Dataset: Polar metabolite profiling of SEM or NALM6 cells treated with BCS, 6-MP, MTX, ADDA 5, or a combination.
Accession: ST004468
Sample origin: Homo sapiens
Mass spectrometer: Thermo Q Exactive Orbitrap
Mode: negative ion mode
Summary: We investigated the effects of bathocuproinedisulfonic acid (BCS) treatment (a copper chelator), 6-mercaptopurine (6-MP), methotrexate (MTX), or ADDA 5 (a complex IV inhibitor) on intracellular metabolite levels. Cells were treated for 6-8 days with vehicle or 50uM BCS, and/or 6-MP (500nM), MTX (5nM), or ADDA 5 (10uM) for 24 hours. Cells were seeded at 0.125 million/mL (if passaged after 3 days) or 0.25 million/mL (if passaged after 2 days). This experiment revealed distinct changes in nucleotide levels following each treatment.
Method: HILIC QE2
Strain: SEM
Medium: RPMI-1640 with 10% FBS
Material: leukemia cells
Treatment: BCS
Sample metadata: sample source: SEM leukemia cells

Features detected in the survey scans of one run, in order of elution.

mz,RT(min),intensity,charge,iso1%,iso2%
138.987,6.85,2.1e6,-,-,-
217.021,6.85,2.0e6,-,-,-
169.993,6.85,1.9e6,1,5,-
790.941,6.85,1.8e6,1,36,24
726.996,6.85,1.4e6,1,35,-
391.033,6.85,1.3e6,-,-,-
276.988,6.85,1.3e6,-,-,-
229.987,6.85,1.1e6,1,11,7
246.024,6.85,1.1e6,1,10,7
260.993,6.85,1.1e6,-,-,-
124.000,6.85,1.1e6,-,-,-
110.993,6.85,9.9e5,-,-,-
272.002,6.85,9.5e5,1,12,29
233.031,6.85,9.0e5,1,9,-
109.042,6.85,8.3e5,-,-,-
350.976,6.85,7.4e5,1,13,-
145.016,6.85,6.3e5,-,-,-
394.944,6.85,5.2e5,-,-,-
122.993,6.85,4.9e5,-,-,-
177.042,6.85,4.8e5,-,-,-
75.009,6.85,4.5e5,-,-,-
175.026,6.85,3.9e5,-,-,-
106.997,6.85,3.9e5,-,-,-
390.037,6.85,3.4e5,-,-,-
126.987,6.85,3.2e5,-,-,-
316.040,6.85,3.2e5,1,12,-
245.972,6.85,3.2e5,-,-,-
121.031,6.85,3.1e5,-,-,-
165.042,6.85,2.9e5,-,-,-
261.010,6.85,2.9e5,1,14,-
98.025,6.85,2.8e5,-,-,-
277.944,6.85,2.8e5,-,-,-
122.026,6.85,2.6e5,-,-,-
366.987,6.85,2.6e5,-,-,-
193.009,6.85,2.5e5,-,-,-
88.004,6.85,2.4e5,-,-,-
167.006,6.85,2.3e5,-,-,-
209.031,6.85,2.1e5,-,-,-
321.001,6.85,2.1e5,1,16,-
96.009,6.85,2.1e5,-,-,-
117.021,6.85,2.1e5,-,-,-
395.000,6.85,2.1e5,-,-,-
74.025,6.85,2.0e5,-,-,-
121.054,6.85,2.0e5,-,-,-
126.021,6.85,1.9e5,-,-,-
122.038,6.85,1.8e5,-,-,-
164.990,6.85,1.8e5,-,-,-
95.025,6.85,1.8e5,-,-,-
98.743,6.85,1.7e5,-,-,-
85.004,6.85,1.7e5,-,-,-
168.985,6.85,1.7e5,-,-,-
229.978,6.85,1.7e5,-,-,-
761.970,6.85,1.6e5,-,-,-
138.021,6.92,2.5e6,-,-,-
228.013,6.92,2.3e6,1,10,4
233.031,6.92,7.8e5,-,-,-
246.024,6.92,6.3e5,-,-,-
336.021,6.92,3.0e5,-,-,-
201.027,6.92,1.9e5,-,-,-
212.076,6.95,3.7e5,1,17,-
283.264,6.95,3.6e5,1,21,-
812.924,6.95,2.6e5,-,-,-
157.125,6.95,2.5e5,-,-,-
123.010,6.95,2.0e5,-,-,-
274.000,6.95,1.9e5,-,-,-
226.997,6.97,5.9e5,-,-,-
383.047,6.97,3.3e5,-,-,-
365.037,6.97,2.2e5,-,-,-
625.952,6.99,2.3e5,-,-,-
228.013,7.05,1.5e6,-,-,-
99.009,7.07,9.1e5,-,-,-
87.009,7.07,7.8e5,-,-,-
233.031,7.07,6.6e5,-,-,-
105.020,7.07,4.1e5,-,-,-
272.002,7.07,2.7e5,-,-,-
130.024,7.07,1.9e5,-,-,-
88.004,7.07,1.7e5,-,-,-
192.024,7.07,1.7e5,-,-,-
273.977,7.14,2.4e6,1,12,-
303.975,7.14,2.4e6,-,-,-
277.944,7.14,2.3e6,-,-,-
275.980,7.14,2.3e6,-,-,-
625.951,7.14,2.0e6,1,26,-
426.938,7.14,1.8e6,1,15,10
350.976,7.14,1.8e6,1,19,11
330.047,7.14,1.6e6,-,-,-
410.960,7.14,1.4e6,-,-,-
261.980,7.14,1.1e6,-,-,-
394.757,7.14,9.5e5,-,-,-
260.981,7.14,9.4e5,-,-,-
586.993,7.14,8.8e5,1,23,-
232.974,7.14,7.5e5,-,-,-
233.982,7.14,7.4e5,-,-,-
395.169,7.14,6.5e5,-,-,-
242.982,7.14,6.2e5,-,-,-
261.966,7.14,6.0e5,-,-,-
403.009,7.14,5.9e5,-,-,-
380.986,7.14,5.8e5,1,13,-
416.947,7.14,5.7e5,-,-,-
398.956,7.14,4.7e5,-,-,-
227.006,7.14,4.4e5,-,-,-
258.978,7.14,3.7e5,-,-,-
321.985,7.14,3.6e5,-,-,-
426.955,7.14,3.5e5,-,-,-
365.976,7.14,3.2e5,-,-,-
280.058,7.14,2.8e5,-,-,-
395.182,7.14,2.6e5,-,-,-
332.063,7.14,2.5e5,-,-,-
366.971,7.14,2.1e5,-,-,-
372.959,7.14,2.0e5,-,-,-
594.981,7.14,2.0e5,-,-,-
228.979,7.14,1.8e5,-,-,-
243.990,7.14,1.8e5,-,-,-
269.039,7.15,2.7e6,1,20,-
323.062,7.15,2.6e6,-,-,-
758.970,7.15,2.4e6,1,36,20
114.057,7.15,2.1e6,-,-,-
143.000,7.15,2.0e6,-,-,-
351.012,7.15,1.9e6,1,12,-
355.053,7.15,1.7e6,-,-,-
246.024,7.15,1.7e6,-,-,-
187.023,7.15,9.8e5,-,-,-
555.021,7.15,8.7e5,1,31,-
409.044,7.15,7.7e5,1,15,-
367.006,7.15,7.7e5,1,12,-
379.978,7.15,7.4e5,-,-,-
390.037,7.15,7.3e5,-,-,-
122.087,7.15,6.9e5,-,-,-
337.042,7.15,6.9e5,-,-,-
295.885,7.15,6.8e5,-,-,-
390.050,7.15,5.5e5,-,-,-
132.058,7.15,5.2e5,-,-,-
316.040,7.15,5.1e5,-,-,-
201.027,7.15,5.0e5,-,-,-
458.903,7.15,4.7e5,-,-,-
126.987,7.15,4.2e5,-,-,-
373.022,7.15,4.1e5,-,-,-
151.982,7.15,4.0e5,-,-,-
154.964,7.15,3.9e5,-,-,-
297.883,7.15,3.7e5,-,-,-
192.031,7.15,3.7e5,-,-,-
384.961,7.15,3.7e5,-,-,-
130.043,7.15,3.5e5,-,-,-
284.042,7.15,3.4e5,-,-,-
286.920,7.15,3.3e5,-,-,-
408.059,7.15,3.2e5,-,-,-
131.038,7.15,3.0e5,-,-,-
362.054,7.15,2.9e5,-,-,-
728.000,7.15,2.8e5,-,-,-
154.982,7.15,2.8e5,-,-,-
171.069,7.15,2.7e5,-,-,-
228.994,7.15,2.3e5,-,-,-
170.996,7.15,2.3e5,-,-,-
378.970,7.15,2.1e5,-,-,-
124.989,7.15,2.1e5,-,-,-
289.038,7.15,2.0e5,-,-,-
144.058,7.15,1.9e5,-,-,-
140.037,7.15,1.8e5,-,-,-
159.069,7.15,1.8e5,-,-,-
118.043,7.15,1.8e5,-,-,-
293.176,7.15,1.8e5,-,-,-
248.078,7.15,1.8e5,-,-,-
133.053,7.15,1.8e5,-,-,-
141.021,7.15,1.7e5,-,-,-
119.027,7.15,1.7e5,-,-,-
157.053,7.15,1.6e5,-,-,-
259.978,7.17,2.5e6,-,-,-
110.993,7.17,1.3e6,-,-,-
75.009,7.17,8.9e5,-,-,-
116.073,7.17,8.3e5,-,-,-
199.983,7.17,6.6e5,-,-,-
122.993,7.17,5.8e5,-,-,-
98.743,7.17,4.5e5,-,-,-
812.923,7.17,4.4e5,1,37,-
108.005,7.17,3.1e5,-,-,-
185.970,7.17,2.7e5,-,-,-
148.053,7.17,2.6e5,-,-,-
213.993,7.17,2.4e5,-,-,-
168.985,7.17,2.1e5,-,-,-
120.058,7.17,2.0e5,-,-,-
161.037,7.17,1.9e5,-,-,-
199.011,7.17,1.7e5,-,-,-
171.989,7.17,1.7e5,-,-,-
283.264,7.19,3.1e5,1,23,-
121.001,7.20,2.6e6,-,-,-
391.033,7.20,2.2e6,-,-,-
335.043,7.20,2.0e6,-,-,-
165.998,7.20,1.7e6,-,-,-
128.037,7.20,1.3e6,-,-,-
362.042,7.20,9.9e5,-,-,-
555.022,7.20,9.5e5,-,-,-
366.997,7.20,9.5e5,-,-,-
307.048,7.20,7.8e5,-,-,-
246.024,7.20,7.4e5,-,-,-
291.053,7.20,6.7e5,-,-,-
287.041,7.20,6.5e5,-,-,-
537.010,7.20,5.6e5,-,-,-
261.042,7.20,5.6e5,-,-,-
394.987,7.20,5.6e5,-,-,-
334.047,7.20,5.5e5,-,-,-
